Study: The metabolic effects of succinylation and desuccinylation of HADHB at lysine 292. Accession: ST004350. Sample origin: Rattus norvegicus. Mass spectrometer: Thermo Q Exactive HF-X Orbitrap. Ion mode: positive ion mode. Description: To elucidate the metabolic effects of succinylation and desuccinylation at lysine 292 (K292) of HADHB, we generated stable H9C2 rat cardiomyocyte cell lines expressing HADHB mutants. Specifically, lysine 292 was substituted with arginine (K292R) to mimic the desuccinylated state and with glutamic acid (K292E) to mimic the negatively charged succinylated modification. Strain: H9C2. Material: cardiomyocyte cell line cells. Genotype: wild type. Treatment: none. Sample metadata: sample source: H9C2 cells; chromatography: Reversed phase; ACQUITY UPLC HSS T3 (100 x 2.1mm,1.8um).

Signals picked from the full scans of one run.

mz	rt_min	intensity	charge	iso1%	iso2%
258.1155	3.42	4.0e6	-	-	-
503.3066	3.42	3.5e6	-	-	-
606.1218	3.42	2.2e6	-	-	-
541.2614	3.42	1.8e6	-	-	-
381.6019	3.42	1.7e6	-	-	-
552.8086	3.42	1.1e6	-	-	-
459.7672	3.42	1.1e6	-	-	-
433.2458	3.43	7.6e6	1	29	-
298.1077	3.43	5.7e6	-	-	-
259.1509	3.43	2.6e6	-	-	-
341.9495	3.43	2.1e6	-	-	-
341.6983	3.43	2.1e6	-	-	-
828.2519	3.43	2.0e6	-	-	-
230.1209	3.43	1.8e6	-	-	-
342.2007	3.43	1.6e6	-	-	-
460.0164	3.43	1.3e6	-	-	-
174.1127	3.43	1.0e6	-	-	-
320.0911	3.43	9.7e5	-	-	-
438.1362	3.44	2.7e6	-	-	-
486.2678	3.44	2.2e6	2	48	-
605.9211	3.44	1.6e6	-	-	-
202.0897	3.44	1.3e6	-	-	-
332.1630	3.44	9.7e5	-	-	-
420.1792	3.44	9.4e5	-	-	-
273.1334	3.45	1.7e6	-	-	-
481.2116	3.45	1.5e6	-	-	-
802.4496	3.45	1.4e6	-	-	-
586.9944	3.45	1.0e6	-	-	-
390.5343	3.47	8.5e6	3	63	-
199.0945	3.47	4.0e6	-	-	-
575.7981	3.47	2.3e6	2	78	-
260.1859	3.47	2.2e6	-	-	-
576.0495	3.47	2.2e6	-	-	-
414.2106	3.47	1.9e6	3	96	-
631.0885	3.47	1.4e6	-	-	-
599.9303	3.47	1.3e6	3	99	-
576.2974	3.47	1.3e6	-	-	-
609.8470	3.47	1.3e6	-	-	-
151.0323	3.47	1.3e6	-	-	-
472.2780	3.47	1.1e6	-	-	-
112.0762	3.47	9.6e5	-	-	-
146.9805	3.47	9.4e5	-	-	-
268.1756	3.47	8.9e5	-	-	-
837.7463	3.48	2.9e6	3	113	-
514.2868	3.48	1.6e6	3	113	-
228.1048	3.48	1.4e6	-	-	-
308.1857	3.48	1.1e6	-	-	-
239.1255	3.48	9.4e5	-	-	-
407.2013	3.49	5.6e6	2	43	-
395.2246	3.49	2.8e6	2	63	-
452.7264	3.49	1.5e6	-	-	-
375.2293	3.49	1.4e6	-	-	-
464.2074	3.49	1.4e6	-	-	-
619.0678	3.49	1.3e6	-	-	-
269.1359	3.49	1.2e6	-	-	-
522.7733	3.49	1.1e6	-	-	-
332.2178	3.49	9.2e5	-	-	-
387.1429	3.50	2.1e6	-	-	-
441.0899	3.50	2.0e6	-	-	-
529.2891	3.50	2.0e6	2	62	-
375.4284	3.50	1.7e6	-	-	-
521.7929	3.50	1.7e6	2	73	-
376.1001	3.50	1.6e6	-	-	-
586.3075	3.50	1.4e6	-	-	-
366.7235	3.50	1.3e6	-	-	-
630.8336	3.50	1.3e6	2	116	-
372.2583	3.50	1.3e6	-	-	-
174.0586	3.50	1.1e6	-	-	-
456.7751	3.50	1.1e6	-	-	-
149.1174	3.50	9.3e5	-	-	-
564.3585	3.52	8.6e6	1	26	-
684.0554	3.52	5.4e6	-	-	-
684.3926	3.52	3.2e6	-	-	-
468.2648	3.52	3.1e6	2	50	-
313.1939	3.52	2.7e6	-	-	-
290.1427	3.52	2.5e6	-	-	-
395.4733	3.52	2.4e6	-	-	-
684.7268	3.52	1.6e6	-	-	-
559.9627	3.52	1.5e6	-	-	-
500.2757	3.52	1.5e6	3	59	-
559.7940	3.52	1.2e6	-	-	-
524.7795	3.52	1.2e6	-	-	-
586.9639	3.52	1.1e6	-	-	-
770.4003	3.52	1.0e6	-	-	-
262.1475	3.52	9.3e5	-	-	-
579.8010	3.53	1.9e6	2	85	-
263.0846	3.53	1.7e6	-	-	-
547.3320	3.53	1.2e6	-	-	-
651.1962	3.53	1.1e6	-	-	-
585.2950	3.53	1.1e6	-	-	-
577.3224	3.54	6.3e6	3	81	-
423.2362	3.54	3.4e6	2	47	-
558.3123	3.54	2.9e6	-	-	-
566.3182	3.54	2.3e6	-	-	-
798.9096	3.54	1.9e6	2	74	-
558.4538	3.54	1.6e6	-	-	-
533.3042	3.54	1.5e6	3	131	-
828.2620	3.54	1.4e6	-	-	-
552.2461	3.54	1.3e6	-	-	-
651.3633	3.54	1.2e6	-	-	-
519.1418	3.54	1.1e6	-	-	-
229.1908	3.54	1.1e6	-	-	-
502.9533	3.54	9.7e5	-	-	-
549.8072	3.55	1.0e7	2	54	-
375.0999	3.55	8.0e6	-	-	-
160.0429	3.55	7.2e6	-	-	-
313.0254	3.55	3.9e6	3	36	-
569.3136	3.55	2.4e6	-	-	-
726.4366	3.55	1.8e6	2	85	-
727.3780	3.55	1.6e6	-	-	-
708.4078	3.55	1.5e6	-	-	-
624.7538	3.55	1.3e6	-	-	-
637.3543	3.55	1.3e6	-	-	-
128.0530	3.55	1.3e6	-	-	-
397.0815	3.55	1.2e6	-	-	-
530.0849	3.55	1.2e6	-	-	-
335.1062	3.57	3.5e6	1	19	-
622.9653	3.57	2.5e6	3	120	-
726.7159	3.57	2.3e6	3	97	-
114.0377	3.57	2.3e6	-	-	-
540.2980	3.57	1.9e6	-	-	-
88.2772	3.57	1.5e6	-	-	-
696.3608	3.57	1.4e6	-	-	-
152.0164	3.57	1.1e6	-	-	-
88.2807	3.57	1.0e6	-	-	-
311.1225	3.57	1.0e6	-	-	-
559.6313	3.57	9.5e5	-	-	-
84.0812	3.58	7.1e6	-	-	-
518.6287	3.58	5.6e6	3	102	-
670.1729	3.58	3.4e6	-	-	-
439.6372	3.58	1.5e6	-	-	-
439.4385	3.58	1.4e6	-	-	-
202.0896	3.58	9.9e5	-	-	-
669.9675	3.59	6.1e6	-	-	-
669.5671	3.59	3.7e6	-	-	-
634.8678	3.59	2.6e6	-	-	-
359.1346	3.59	2.1e6	-	-	-
593.3122	3.59	1.6e6	2	81	-
669.7659	3.61	7.2e6	-	-	-
303.1770	3.61	2.3e6	-	-	-
407.8947	3.61	1.7e6	3	86	-
281.1953	3.61	1.6e6	-	-	-
519.6279	3.61	1.6e6	-	-	-
506.2145	3.61	1.3e6	-	-	-
702.8916	3.61	1.2e6	-	-	-
624.9044	3.62	3.6e6	-	-	-
608.3870	3.62	3.4e6	1	40	-
625.1068	3.62	3.0e6	-	-	-
709.0443	3.62	2.9e6	3	108	-
670.3687	3.62	2.5e6	-	-	-
624.7046	3.62	2.0e6	-	-	-
155.1181	3.62	1.5e6	-	-	-
272.1317	3.63	1.0e7	-	-	-
625.3058	3.63	2.8e6	-	-	-
614.3269	3.63	1.9e6	2	57	-
597.8176	3.63	1.2e6	-	-	-
123.0809	3.64	7.6e6	-	-	-
521.2955	3.64	4.8e6	2	53	-
255.1204	3.64	4.5e6	-	-	-
312.8585	3.64	3.4e6	-	-	-
734.3912	3.64	2.2e6	2	67	-
495.2820	3.64	1.9e6	-	-	-
672.5710	3.64	1.7e6	-	-	-
672.7686	3.64	1.7e6	-	-	-
672.3663	3.64	1.6e6	-	-	-
828.4296	3.64	1.5e6	-	-	-
560.1358	3.64	1.4e6	-	-	-
257.1027	3.64	1.1e6	-	-	-
618.0725	3.64	1.0e6	-	-	-
672.9647	3.64	9.5e5	-	-	-
655.3844	3.66	5.5e6	-	-	-
673.1721	3.66	1.4e6	-	-	-
557.8175	3.66	1.2e6	-	-	-
181.6441	3.66	9.8e5	-	-	-
436.1740	3.67	5.6e6	1	19	-
654.8962	3.67	5.2e6	-	-	-
319.1326	3.67	4.6e6	-	-	-
746.8624	3.67	1.0e6	-	-	-
588.3172	3.67	8.9e5	-	-	-
583.3031	3.68	2.4e6	-	-	-
583.0537	3.68	2.1e6	-	-	-
155.1068	3.68	1.8e6	-	-	-
537.9760	3.68	1.5e6	-	-	-
677.9497	3.68	1.3e6	-	-	-
597.4852	3.68	1.2e6	-	-	-
163.0863	3.68	1.2e6	-	-	-
714.1170	3.68	1.1e6	2	136	-
137.0599	3.68	1.0e6	-	-	-
83.0653	3.68	1.0e6	-	-	-
313.3607	3.68	9.8e5	-	-	-
172.1333	3.69	6.8e6	-	-	-
599.8286	3.69	3.3e6	1	36	-
809.2277	3.69	2.7e6	-	-	-
809.4265	3.69	2.3e6	-	-	-
507.0105	3.69	1.5e6	-	-	-
194.1162	3.71	3.4e6	-	-	-
809.6234	3.71	1.8e6	-	-	-
628.3400	3.71	1.7e6	-	-	-
523.3004	3.71	1.4e6	3	77	-
652.4115	3.71	1.3e6	-	-	-
709.6522	3.71	1.2e6	-	-	-
617.9440	3.71	9.4e5	-	-	-
530.2835	3.72	2.7e6	3	78	-
375.4300	3.72	1.4e6	-	-	-
345.1181	3.72	1.3e6	-	-	-
627.9091	3.72	1.2e6	-	-	-
628.0522	3.72	1.1e6	-	-	-
153.0546	3.72	1.0e6	-	-	-
623.1225	3.72	9.9e5	-	-	-
894.3732	3.73	1.4e6	-	-	-
257.1311	3.74	2.3e6	-	-	-
623.8377	3.74	1.9e6	2	85	-
447.6864	3.74	1.9e6	2	45	-
604.0551	3.74	1.4e6	-	-	-
677.7510	3.74	1.0e6	-	-	-
804.9333	3.75	3.1e6	-	-	-
805.1804	3.75	3.0e6	-	-	-
478.1839	3.75	1.7e6	-	-	-
342.2489	3.75	1.6e6	-	-	-
502.1320	3.75	1.5e6	-	-	-
243.1203	3.75	1.4e6	-	-	-
628.1965	3.75	1.3e6	-	-	-
621.9482	3.75	1.3e6	-	-	-
347.2040	3.75	1.2e6	-	-	-
629.3466	3.75	9.6e5	2	94	-
130.4922	3.75	9.3e5	-	-	-
600.3256	3.77	2.8e6	2	56	-
677.1559	3.77	2.5e6	-	-	-
604.5618	3.77	2.5e6	-	-	-
271.1156	3.77	2.0e6	-	-	-
593.8173	3.77	1.0e6	-	-	-
676.9574	3.78	3.5e6	-	-	-
604.3067	3.78	3.4e6	2	49	-
676.7570	3.78	1.8e6	-	-	-
594.3227	3.78	1.4e6	-	-	-
515.1714	3.79	2.5e6	1	30	-
879.1371	3.79	1.9e6	3	87	-
136.0756	3.79	1.8e6	-	-	-
805.4225	3.79	1.7e6	-	-	-
604.0617	3.79	1.7e6	-	-	-
737.7452	3.79	1.2e6	-	-	-
329.1577	3.79	1.0e6	-	-	-
558.8008	3.81	9.9e5	-	-	-
737.0783	3.82	1.2e6	3	143	-
680.3531	3.82	9.7e5	-	-	-
660.5006	3.82	9.6e5	-	-	-
690.6232	3.83	2.8e6	3	106	-
660.6371	3.83	1.4e6	-	-	-
575.2875	3.84	6.6e6	1	34	-
109.0654	3.84	2.2e6	-	-	-
486.2372	3.84	1.7e6	-	-	-
630.3401	3.84	1.2e6	-	-	-
308.1859	3.84	1.1e6	-	-	-
276.1122	3.84	1.0e6	-	-	-
290.1428	3.86	6.1e6	-	-	-
597.2650	3.86	5.1e6	1	32	-
259.2023	3.86	1.5e6	-	-	-
552.5088	3.86	1.4e6	-	-	-
835.3051	3.86	1.4e6	-	-	-
660.7829	3.86	9.7e5	-	-	-
835.7881	3.87	3.8e6	3	101	-
737.4024	3.87	1.5e6	-	-	-
165.0910	3.87	9.6e5	-	-	-
662.3841	3.88	1.4e6	2	80	-
617.8227	3.88	1.1e6	-	-	-
339.0946	3.89	2.6e6	-	-	-
386.2744	3.89	1.3e6	-	-	-
188.1279	3.89	1.2e6	-	-	-
193.0838	3.89	1.1e6	-	-	-
680.1525	3.89	9.4e5	-	-	-
111.0808	3.91	3.5e6	-	-	-
251.1861	3.91	2.9e6	-	-	-
153.0912	3.91	1.9e6	-	-	-
695.2933	3.91	1.9e6	3	102	-
617.3120	3.91	1.6e6	-	-	-
490.7084	3.91	1.2e6	-	-	-
273.1676	3.92	4.9e6	1	16	-
128.1074	3.92	3.0e6	-	-	-
271.1514	3.92	1.8e6	-	-	-
145.0648	3.92	1.4e6	-	-	-
213.1479	3.92	1.0e6	-	-	-
326.1053	3.93	6.0e6	1	18	-
798.3754	3.93	1.0e6	-	-	-
560.2286	3.94	1.3e6	-	-	-
682.5575	3.94	1.2e6	-	-	-
721.6211	3.94	1.1e6	-	-	-
532.1429	3.96	3.8e6	1	21	-
331.1092	3.96	3.2e6	-	-	-
434.1958	3.96	2.4e6	-	-	-
396.1484	3.96	1.9e6	-	-	-
873.9432	3.97	2.5e6	2	106	-
682.7602	3.97	1.9e6	-	-	-
287.1467	3.97	1.9e6	-	-	-
683.1640	3.97	1.4e6	-	-	-
472.1727	3.97	1.0e6	-	-	-
520.2294	3.97	9.9e5	-	-	-
268.1018	3.98	5.2e6	1	14	-
682.9600	3.98	2.5e6	-	-	-
131.0856	3.98	1.7e6	-	-	-
671.3563	3.98	1.2e6	-	-	-
838.9316	3.98	1.1e6	-	-	-
94.5463	3.98	9.6e5	-	-	-
669.3348	3.99	3.8e6	2	82	-
881.5480	3.99	2.1e6	-	-	-
544.1433	3.99	1.9e6	-	-	-
683.3632	3.99	1.5e6	-	-	-
490.9952	3.99	1.5e6	-	-	-
161.0596	3.99	1.3e6	-	-	-
572.1668	3.99	1.2e6	-	-	-
612.1816	3.99	9.8e5	-	-	-
430.3017	3.99	9.2e5	-	-	-
271.1154	4.01	2.5e6	-	-	-
572.6596	4.01	1.4e6	-	-	-
187.0841	4.01	1.3e6	-	-	-
315.1097	4.02	9.8e6	1	16	-
251.1260	4.02	1.9e6	-	-	-
149.0962	4.02	1.1e6	-	-	-
266.1598	4.02	9.3e5	-	-	-
239.0894	4.03	5.8e6	-	-	-
217.1062	4.03	5.4e6	-	-	-
788.8139	4.03	1.7e6	-	-	-
462.1897	4.03	1.4e6	-	-	-
234.1336	4.03	1.3e6	-	-	-
236.0777	4.03	1.2e6	-	-	-
207.0999	4.03	9.7e5	-	-	-
285.1314	4.03	9.2e5	-	-	-
246.1703	4.03	9.1e5	-	-	-
732.9825	4.04	3.4e6	-	-	-
295.2114	4.04	1.1e6	-	-	-
788.9558	4.04	1.0e6	-	-	-
165.0761	4.04	9.5e5	-	-	-
299.1489	4.06	4.1e6	1	16	-
321.1307	4.06	3.1e6	-	-	-
135.0808	4.06	3.0e6	-	-	-
317.1916	4.06	2.6e6	-	-	-
187.0456	4.06	1.9e6	-	-	-
789.0974	4.06	1.4e6	-	-	-
703.5710	4.06	1.3e6	-	-	-
234.1490	4.06	1.1e6	-	-	-
492.2008	4.06	1.1e6	-	-	-
114.0736	4.06	1.1e6	-	-	-
85.0289	4.06	9.8e5	-	-	-
630.3588	4.07	3.5e6	2	72	-
733.1837	4.07	2.6e6	-	-	-
211.1330	4.07	1.8e6	-	-	-
690.4658	4.07	1.5e6	-	-	-
552.2853	4.07	1.3e6	-	-	-
690.5916	4.07	1.1e6	-	-	-
882.8875	4.08	8.7e6	2	100	-
732.7895	4.08	5.8e6	-	-	-
732.5909	4.08	4.3e6	-	-	-
732.3876	4.08	2.5e6	-	-	-
604.8154	4.08	1.4e6	2	75	-
177.0119	4.09	1.4e6	-	-	-
468.1464	4.09	1.0e6	-	-	-
218.2110	4.11	1.1e7	1	15	-
302.9875	4.11	1.0e7	1	14	-
234.9989	4.11	4.2e6	-	-	-
287.1133	4.11	3.6e6	-	-	-
229.2277	4.11	2.4e6	-	-	-
208.9922	4.11	1.7e6	-	-	-
552.5018	4.11	1.7e6	-	-	-
709.6510	4.11	1.7e6	-	-	-
201.0065	4.11	1.6e6	-	-	-
324.9690	4.11	1.4e6	-	-	-
737.4001	4.11	1.3e6	-	-	-
308.2790	4.11	1.1e6	-	-	-
247.1110	4.12	2.3e6	-	-	-
714.6400	4.12	1.8e6	-	-	-
202.5608	4.12	1.1e6	-	-	-
191.0550	4.13	2.7e6	-	-	-
265.0700	4.13	2.4e6	-	-	-
793.5409	4.13	1.8e6	-	-	-
572.4907	4.13	1.6e6	-	-	-
549.2935	4.13	1.6e6	-	-	-
242.0575	4.13	1.6e6	-	-	-
340.1578	4.13	1.3e6	-	-	-
267.1575	4.13	1.1e6	-	-	-
149.0452	4.14	7.5e6	-	-	-
167.0554	4.14	3.5e6	-	-	-
880.9457	4.14	2.9e6	2	149	-
192.0508	4.14	2.9e6	-	-	-
331.1732	4.14	1.9e6	-	-	-
179.1069	4.14	1.8e6	-	-	-
191.0712	4.14	1.8e6	-	-	-
552.3931	4.14	1.7e6	-	-	-
326.2173	4.14	1.6e6	-	-	-
137.0960	4.14	1.5e6	-	-	-
174.1856	4.14	1.3e6	-	-	-
192.0680	4.14	1.3e6	-	-	-
150.0913	4.14	9.8e5	-	-	-
315.1380	4.14	9.4e5	-	-	-
197.1177	4.16	7.6e6	-	-	-
548.5434	4.16	6.2e6	-	-	-
548.2957	4.16	5.9e6	2	75	-
881.4410	4.16	3.9e6	-	-	-
880.9561	4.16	3.9e6	2	113	-
355.1303	4.16	3.0e6	-	-	-
549.0471	4.16	1.8e6	-	-	-
189.1124	4.16	1.5e6	-	-	-
